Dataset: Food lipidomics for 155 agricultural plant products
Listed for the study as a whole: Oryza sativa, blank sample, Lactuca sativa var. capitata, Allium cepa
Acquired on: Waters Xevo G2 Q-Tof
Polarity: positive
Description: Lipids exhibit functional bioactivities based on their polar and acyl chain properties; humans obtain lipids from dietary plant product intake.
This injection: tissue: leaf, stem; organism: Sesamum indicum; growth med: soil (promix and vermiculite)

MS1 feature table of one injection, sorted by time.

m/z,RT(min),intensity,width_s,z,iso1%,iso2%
338.3486,10.94,3.2e2,2,-,-,-
169.1347,10.94,7.8e2,3,-,-,-
928.8902,10.94,4.9e2,4,-,-,-
392.2873,10.94,4.8e2,2,-,-,-
139.1291,10.94,3.4e2,1,-,-,-
873.5683,10.94,3.3e2,2,-,-,-
915.8863,10.94,2.9e2,2,-,-,-
954.8816,10.95,4.9e2,2,-,-,-
969.9200,10.95,3.9e2,3,-,-,-
149.9270,10.95,6.1e2,3,-,-,-
955.9178,10.95,4.7e2,2,-,-,-
950.9011,10.95,3.5e2,6,1,42,-
427.3833,10.95,3.1e2,2,-,-,-
301.2200,10.96,6.1e2,2,-,-,-
1261.1989,10.96,3.6e2,3,-,-,-
153.1330,10.96,2.9e2,2,-,-,-
190.9593,10.97,8.2e2,4,-,-,-
954.8986,10.97,5.7e2,3,-,-,-
1569.4511,10.97,4.6e2,2,-,-,-
155.1184,10.97,3.0e2,2,-,-,-
968.9135,10.97,4.8e2,2,-,-,-
171.1483,10.97,4.0e2,3,-,-,-
188.9618,10.97,9.1e2,3,-,-,-
118.0895,10.97,3.2e2,3,-,-,-
1002.9767,10.97,3.0e2,2,-,-,-
756.5587,10.97,2.9e2,2,-,-,-
139.1281,10.98,4.5e2,4,-,-,-
391.2881,10.98,1.3e3,4,1,34,-
114.0945,10.98,4.4e2,1,-,-,-
1568.5078,10.98,3.5e2,2,-,-,-
139.1247,10.98,3.4e2,3,-,-,-
170.1294,10.99,7.9e2,4,-,-,-
955.8929,10.99,3.3e2,2,-,-,-
156.1407,10.99,3.0e2,4,-,-,-
1567.4503,11.00,4.7e2,3,-,-,-
151.1263,11.00,4.6e2,2,-,-,-
167.0385,11.00,3.4e2,1,-,-,-
128.1093,11.00,5.5e2,5,-,-,-
199.1688,11.00,3.8e2,3,-,-,-
427.3768,11.01,3.2e2,3,-,-,-
873.5811,11.01,3.2e2,3,-,-,-
155.1218,11.01,3.5e2,2,-,-,-
301.2222,11.01,3.1e2,3,-,-,-
871.5750,11.02,1.3e3,11,-,-,-
391.2850,11.02,1.1e3,4,-,-,-
183.1500,11.02,4.0e2,6,-,-,-
850.8793,11.02,3.6e2,2,-,-,-
125.1145,11.03,3.2e2,2,-,-,-
1261.1789,11.03,3.3e2,4,-,-,-
169.1354,11.04,1.1e3,8,-,-,-
170.1282,11.04,8.3e2,2,1,20,-
129.1027,11.04,5.0e2,2,-,-,-
872.5720,11.04,6.9e2,4,-,-,-
190.9562,11.05,1.1e3,1,-,-,-
171.1502,11.05,4.5e2,7,-,-,-
170.1318,11.05,7.5e2,3,-,-,-
427.3822,11.05,3.9e2,7,-,-,-
149.0240,11.06,9.0e2,6,-,-,-
391.2822,11.07,9.9e2,6,-,-,-
188.9589,11.08,6.8e2,10,-,-,-
207.1621,11.08,4.1e2,3,-,-,-
301.2218,11.08,3.2e2,3,-,-,-
872.5644,11.09,8.0e2,5,-,-,-
427.3722,11.09,4.0e2,3,-,-,-
129.1061,11.09,3.7e2,3,-,-,-
392.2892,11.10,6.2e2,4,-,-,-
756.5415,11.10,3.3e2,2,-,-,-
167.0340,11.10,3.2e2,3,-,-,-
876.8771,11.10,3.8e2,2,1,61,-
125.1081,11.11,4.7e2,3,-,-,-
149.9362,11.11,4.0e2,2,-,-,-
114.0923,11.11,3.5e2,7,-,-,-
877.8933,11.12,3.5e2,3,-,-,-
758.5796,11.12,3.4e2,2,-,-,-
338.3449,11.12,3.2e2,4,-,-,-
872.5819,11.13,7.9e2,3,-,-,-
151.1242,11.13,5.3e2,3,-,-,-
995.9365,11.13,6.0e2,2,-,-,-
190.9634,11.13,4.7e2,2,-,-,-
758.5663,11.14,3.8e2,2,-,-,-
893.5341,11.14,3.1e2,3,-,-,-
265.1407,11.14,3.0e2,1,-,-,-
199.1661,11.15,3.8e2,2,-,-,-
918.9022,11.15,3.2e2,1,-,-,-
169.1321,11.15,9.8e2,2,-,-,-
871.5465,11.15,8.6e2,4,-,-,-
995.9220,11.16,6.4e2,2,-,-,-
876.8670,11.16,6.3e2,1,-,-,-
198.1638,11.16,3.7e2,2,-,-,-
167.0360,11.16,3.1e2,2,-,-,-
994.9373,11.17,7.3e2,5,-,-,-
876.8479,11.17,5.2e2,4,1,51,-
871.5700,11.18,1.1e3,8,-,-,-
873.5761,11.18,3.1e2,2,-,-,-
149.9325,11.18,8.5e2,14,-,-,-
142.1216,11.18,3.5e2,1,-,-,-
128.1120,11.19,5.6e2,2,-,-,-
995.9467,11.19,3.7e2,2,-,-,-
301.2185,11.19,3.5e2,2,-,-,-
111.0923,11.20,8.9e2,2,-,-,-
190.9572,11.20,5.7e2,2,-,-,-
171.1464,11.20,3.8e2,6,-,-,-
151.1205,11.20,3.2e2,3,-,-,-
188.9540,11.21,4.5e2,4,-,-,-
128.1040,11.21,3.6e2,1,-,-,-
147.9325,11.22,8.0e2,19,-,-,-
142.1212,11.22,3.6e2,2,-,-,-
151.0959,11.22,5.3e2,1,-,-,-
391.2831,11.23,1.2e3,2,1,27,-
171.1511,11.23,4.0e2,5,-,-,-
894.5465,11.24,6.4e2,1,-,-,-
427.3745,11.24,5.3e2,4,-,-,-
940.9055,11.25,7.0e2,3,-,-,-
151.1248,11.26,4.6e2,5,-,-,-
392.2982,11.26,3.8e2,1,-,-,-
427.3831,11.26,7.0e2,5,-,-,-
279.1622,11.26,3.8e2,5,-,-,-
111.0925,11.27,7.9e2,6,-,-,-
188.9618,11.27,6.5e2,1,-,-,-
151.1207,11.27,3.9e2,1,-,-,-
149.0157,11.27,3.8e2,3,-,-,-
128.1106,11.27,5.9e2,3,-,-,-
1095.7765,11.27,3.4e2,2,-,-,-
207.1608,11.28,3.1e2,2,-,-,-
391.2833,11.28,9.8e2,1,-,-,-
872.5824,11.28,5.9e2,4,1,52,-
251.1828,11.29,4.2e2,3,-,-,-
142.1235,11.29,4.0e2,2,-,-,-
1262.1439,11.29,3.0e2,2,-,-,-
1008.9028,11.29,1.3e3,5,-,-,-
1048.9366,11.29,1.1e3,3,-,-,-
1261.1242,11.29,4.3e2,5,-,-,-
1096.7760,11.29,3.9e2,1,-,-,-
450.3561,11.30,3.3e2,2,-,-,-
125.1089,11.30,6.3e2,1,-,-,-
188.9565,11.30,5.8e2,3,-,-,-
139.1252,11.30,5.6e2,7,-,-,-
1062.9272,11.30,4.5e2,1,-,-,-
129.1023,11.30,3.6e2,2,-,-,-
1047.9204,11.31,1.0e3,5,-,-,-
1034.9174,11.31,4.5e2,2,-,-,-
338.3431,11.32,3.0e2,2,-,-,-
142.1283,11.32,5.6e2,2,-,-,-
167.0386,11.32,4.7e2,2,-,-,-
114.0922,11.32,3.8e2,2,-,-,-
1262.1225,11.32,3.6e2,3,-,-,-
1078.9606,11.32,3.2e2,2,-,-,-
1048.9398,11.33,1.3e3,3,-,-,-
1096.7646,11.33,4.0e2,4,-,-,-
199.1668,11.33,3.7e2,2,-,-,-
1008.8863,11.33,9.8e2,2,-,-,-
1262.1062,11.33,5.2e2,2,-,-,-
1009.9109,11.33,4.7e2,3,-,-,-
279.1589,11.33,4.1e2,2,-,-,-
301.2146,11.33,4.0e2,7,-,-,-
171.1456,11.33,3.9e2,3,-,-,-
413.2684,11.33,3.3e2,1,-,-,-
892.9022,11.33,3.0e2,4,-,-,-
137.1059,11.33,2.9e2,2,-,-,-
207.1535,11.34,4.7e2,5,-,-,-
1035.9421,11.34,3.5e2,3,-,-,-
1049.9208,11.34,5.1e2,4,-,-,-
1008.9349,11.35,8.7e2,2,-,-,-
1097.7589,11.35,4.1e2,2,1,79,-
1049.9492,11.35,5.7e2,2,-,-,-
147.9357,11.35,5.3e2,3,-,-,-
893.5425,11.35,4.5e2,2,-,-,-
149.9366,11.35,4.1e2,2,-,-,-
142.1266,11.36,2.9e2,4,-,-,-
871.5726,11.36,1.5e3,5,-,-,-
392.2824,11.36,3.2e2,2,-,-,-
188.9600,11.37,7.9e2,4,-,-,-
279.1628,11.37,4.6e2,4,-,-,-
149.0267,11.37,6.0e2,2,-,-,-
183.1500,11.38,5.7e2,2,-,-,-
137.1016,11.38,3.6e2,2,-,-,-
872.5762,11.39,8.2e2,2,-,-,-
114.0945,11.40,5.4e2,2,-,-,-
309.2284,11.40,3.5e2,2,-,-,-
151.1186,11.40,3.4e2,3,-,-,-
111.0885,11.40,4.0e2,5,-,-,-
171.1507,11.41,4.4e2,3,-,-,-
893.5510,11.41,3.6e2,2,-,-,-
188.9570,11.41,6.6e2,3,-,-,-
338.3423,11.41,4.3e2,1,-,-,-
1008.9121,11.41,3.4e2,1,-,-,-
190.9581,11.42,6.0e2,6,-,-,-
931.9263,11.42,2.9e2,2,-,-,-
1195.1326,11.43,1.3e3,1,-,-,-
125.1064,11.43,4.7e2,5,-,-,-
1197.1400,11.43,4.1e2,3,-,-,-
892.8900,11.43,3.7e2,2,-,-,-
427.3785,11.43,4.7e2,3,-,-,-
139.1249,11.43,2.9e2,1,-,-,-
338.3345,11.44,3.0e2,2,-,-,-
149.9316,11.44,8.6e2,4,-,-,-
875.5306,11.45,4.6e2,1,-,-,-
1197.1247,11.46,4.1e2,3,-,-,-
183.1524,11.46,3.5e2,5,-,-,-
1196.1411,11.46,7.2e2,4,-,-,-
1283.9777,11.46,4.4e2,1,-,-,-
1286.9699,11.46,3.4e2,1,-,-,-
301.2177,11.47,5.3e2,2,-,-,-
149.0241,11.47,9.2e2,7,-,-,-
932.9188,11.47,3.3e2,2,-,-,-
237.1826,11.47,2.9e2,2,-,-,-
169.1295,11.48,7.3e2,2,-,-,-
149.9386,11.48,4.3e2,3,-,-,-
128.1110,11.48,4.2e2,3,-,-,-
890.8799,11.48,1.3e3,3,-,-,-
871.5722,11.48,1.1e3,10,-,-,-
129.1019,11.48,5.1e2,1,-,-,-
427.3839,11.49,3.0e2,3,-,-,-
1195.1433,11.50,8.0e2,2,-,-,-
872.5628,11.50,5.2e2,3,-,-,-
167.0372,11.50,4.4e2,7,-,-,-
875.5340,11.51,1.3e3,7,1,51,-
409.3832,11.51,5.0e2,4,-,-,-
183.1458,11.51,4.1e2,3,-,-,-
301.2258,11.51,4.0e2,1,-,-,-
207.1625,11.51,3.5e2,3,-,-,-
1196.1522,11.51,5.3e2,2,-,-,-
142.1228,11.51,3.4e2,4,-,-,-
877.5422,11.52,3.0e2,3,-,-,-
876.0275,11.53,1.1e3,9,1,35,-
301.2120,11.53,4.3e2,1,-,-,-
190.9647,11.53,4.2e2,2,-,-,-
873.5757,11.53,3.2e2,1,-,-,-
125.0987,11.53,2.9e2,3,-,-,-
151.1259,11.54,3.4e2,3,-,-,-
874.5231,11.54,8.0e2,5,2,114,-
128.1085,11.54,4.1e2,4,-,-,-
190.9592,11.54,7.4e2,5,-,-,-
890.8896,11.54,3.6e2,2,-,-,-
156.1412,11.55,3.3e2,4,-,-,-
427.3792,11.55,3.2e2,4,-,-,-
142.1262,11.56,3.0e2,2,-,-,-
139.1173,11.56,5.1e2,2,-,-,-
391.2853,11.57,1.2e3,23,1,33,-
942.8693,11.57,7.0e2,2,-,-,-
942.9139,11.57,4.9e2,2,-,-,-
207.1618,11.58,3.8e2,1,-,-,-
125.1030,11.59,3.7e2,1,-,-,-
111.0854,11.60,4.5e2,1,-,-,-
943.8927,11.60,6.7e2,2,-,-,-
128.1066,11.60,5.2e2,3,-,-,-
167.0314,11.60,3.4e2,2,-,-,-
183.1512,11.61,6.0e2,7,-,-,-
125.1092,11.61,5.3e2,5,-,-,-
872.5512,11.61,2.9e2,2,-,-,-
876.5321,11.61,4.0e2,3,-,-,-
942.8820,11.61,3.3e2,3,-,-,-
758.5606,11.62,5.3e2,5,-,-,-
188.9590,11.62,6.5e2,9,-,-,-
874.5086,11.62,4.3e2,2,-,-,-
301.2236,11.62,2.9e2,3,-,-,-
111.0925,11.63,8.0e2,6,-,-,-
114.0924,11.63,6.2e2,3,-,-,-
338.3450,11.64,3.6e2,2,-,-,-
876.0283,11.64,3.4e2,3,-,-,-
279.1613,11.64,3.6e2,2,-,-,-
427.3712,11.65,9.8e2,1,-,-,-
170.1334,11.65,8.1e2,1,-,-,-
167.0355,11.66,4.2e2,2,-,-,-
171.1513,11.66,3.7e2,3,-,-,-
129.1061,11.66,3.3e2,2,-,-,-
875.5398,11.66,3.2e2,4,-,-,-
871.5705,11.68,1.1e3,9,-,-,-
147.9311,11.68,9.9e2,8,-,-,-
188.9612,11.68,4.9e2,2,-,-,-
875.5247,11.68,3.8e2,2,-,-,-
183.1492,11.68,6.2e2,1,-,-,-
279.1607,11.68,4.6e2,2,-,-,-
207.1601,11.69,3.4e2,3,-,-,-
129.1031,11.70,3.9e2,3,-,-,-
170.1303,11.70,9.2e2,4,-,-,-
125.1089,11.70,5.9e2,1,-,-,-
139.1249,11.70,4.1e2,10,-,-,-
427.3703,11.70,3.4e2,2,-,-,-
183.1473,11.71,8.9e2,3,-,-,-
112.1150,11.71,6.5e2,1,-,-,-
151.1202,11.71,4.1e2,2,-,-,-
872.5754,11.72,6.0e2,6,1,29,-
158.1557,11.72,3.0e2,4,-,-,-
129.0715,11.73,3.3e2,3,-,-,-
871.5409,11.73,4.0e2,2,-,-,-
149.9316,11.74,9.8e2,3,-,-,-
128.1084,11.74,6.7e2,2,-,-,-
875.5421,11.74,3.5e2,2,-,-,-
114.0945,11.74,3.1e2,2,-,-,-
427.3830,11.74,3.8e2,2,-,-,-
199.1755,11.75,4.2e2,2,-,-,-
873.5776,11.75,3.0e2,2,-,-,-
871.5726,11.76,1.3e3,15,-,-,-
170.1276,11.76,1.2e3,8,-,-,-
1024.9604,11.77,5.8e2,2,-,-,-
137.1070,11.77,3.3e2,3,-,-,-
1065.0310,11.77,5.5e2,2,-,-,-
1063.9940,11.78,6.7e2,3,-,-,-
905.9165,11.78,4.0e2,3,-,-,-
904.9132,11.79,5.0e2,2,-,-,-
169.1328,11.80,1.2e3,8,-,-,-
392.2892,11.80,5.6e2,1,-,-,-
1025.0001,11.80,3.1e2,2,-,-,-
905.8782,11.80,3.3e2,2,-,-,-
207.1571,11.81,4.2e2,3,-,-,-
301.2132,11.81,3.3e2,3,-,-,-
1113.8167,11.81,2.9e2,2,-,-,-
190.9573,11.82,5.6e2,6,-,-,-
111.0910,11.82,7.2e2,4,-,-,-
904.8925,11.82,4.6e2,2,-,-,-
128.1011,11.83,4.3e2,2,-,-,-
171.1501,11.83,3.8e2,3,-,-,-
536.4342,11.83,3.0e2,3,-,-,-
872.5668,11.83,8.3e2,3,-,-,-
427.3639,11.83,3.4e2,1,-,-,-
114.0912,11.84,4.5e2,3,-,-,-
190.9544,11.85,5.8e2,2,-,-,-
155.1150,11.85,4.1e2,2,-,-,-
151.1219,11.85,3.7e2,7,-,-,-
427.3763,11.86,4.9e2,3,-,-,-
125.1034,11.86,3.9e2,3,-,-,-
301.2161,11.86,3.9e2,4,-,-,-
114.0857,11.86,5.5e2,4,-,-,-
756.5394,11.88,5.5e2,2,-,-,-
690.5026,11.88,3.2e2,2,-,-,-
391.2846,11.89,1.2e3,16,-,-,-
129.1015,11.89,4.6e2,3,-,-,-
392.2931,11.90,5.4e2,1,-,-,-
125.1067,11.90,5.6e2,7,-,-,-
956.9124,11.90,3.5e2,3,-,-,-
190.9555,11.91,5.4e2,4,-,-,-
139.1201,11.91,4.5e2,7,-,-,-
169.1297,11.92,7.3e2,2,-,-,-
301.2112,11.92,6.0e2,2,-,-,-
872.5783,11.93,8.1e2,2,-,-,-
129.1027,11.93,3.3e2,4,-,-,-
392.2839,11.93,3.5e2,3,-,-,-
118.0878,11.93,3.3e2,2,-,-,-
149.9306,11.93,8.9e2,8,-,-,-
279.1533,11.93,4.5e2,4,-,-,-
171.1532,11.93,3.6e2,2,-,-,-
151.1257,11.93,3.0e2,2,-,-,-
188.9556,11.94,7.3e2,7,-,-,-
327.0658,11.94,3.0e2,2,-,-,-
207.1560,11.95,3.0e2,2,-,-,-
391.2826,11.95,1.2e3,19,-,-,-
169.1259,11.96,5.8e2,2,-,-,-
169.1363,11.96,5.1e2,3,-,-,-
251.1837,11.96,3.1e2,1,-,-,-
338.3364,11.96,3.0e2,2,-,-,-
873.5761,11.97,3.8e2,2,-,-,-
149.9317,11.99,8.0e2,3,-,-,-
279.1579,11.99,4.6e2,2,-,-,-
199.1628,11.99,3.0e2,2,-,-,-
871.5592,12.00,8.2e2,1,-,-,-
171.1471,12.00,5.9e2,3,-,-,-
114.0909,12.00,4.0e2,4,-,-,-
427.3716,12.00,3.9e2,5,-,-,-
758.5567,12.00,2.9e2,3,-,-,-
139.1249,12.01,4.2e2,2,-,-,-
151.1219,12.02,4.9e2,1,-,-,-
207.1472,12.02,4.9e2,1,-,-,-
111.0879,12.02,6.1e2,2,-,-,-
153.1214,12.03,3.9e2,2,-,-,-
1062.9875,12.03,3.1e2,2,-,-,-
784.5927,12.04,6.1e2,2,-,-,-
758.5755,12.04,5.8e2,2,-,-,-
872.5550,12.04,3.4e2,2,-,-,-
167.0347,12.04,3.3e2,3,-,-,-
392.2824,12.05,4.7e2,4,-,-,-
149.9296,12.06,9.6e2,2,-,-,-
147.9289,12.06,1.1e3,4,-,-,-
128.1060,12.06,5.6e2,3,-,-,-
156.1396,12.06,3.5e2,2,-,-,-
199.1711,12.06,3.4e2,2,-,-,-
183.1461,12.06,4.0e2,6,-,-,-
171.1357,12.07,3.0e2,2,-,-,-
427.3789,12.08,7.0e2,2,-,-,-
919.9031,12.09,3.0e2,2,-,-,-
149.9325,12.09,6.6e2,2,-,-,-
183.1510,12.09,4.8e2,2,-,-,-
171.1464,12.10,4.9e2,2,-,-,-
169.1321,12.10,1.0e3,8,-,-,-
190.9594,12.11,4.3e2,3,-,-,-
918.9408,12.11,3.3e2,1,-,-,-
188.9590,12.11,5.7e2,4,-,-,-
167.0318,12.11,3.4e2,2,-,-,-
149.9294,12.12,7.9e2,2,-,-,-
872.5824,12.12,4.2e2,2,-,-,-
142.1236,12.12,3.0e2,4,-,-,-
158.1559,12.14,3.0e2,5,-,-,-
535.4410,12.14,3.8e2,2,-,-,-
301.2132,12.14,3.7e2,4,-,-,-
970.9093,12.14,5.9e2,1,-,-,-
170.1377,12.14,3.6e2,2,-,-,-
872.5639,12.15,6.8e2,2,-,-,-
151.1225,12.15,5.4e2,1,-,-,-
427.3786,12.16,9.9e2,3,-,-,-
131.1059,12.16,5.3e2,2,-,-,-
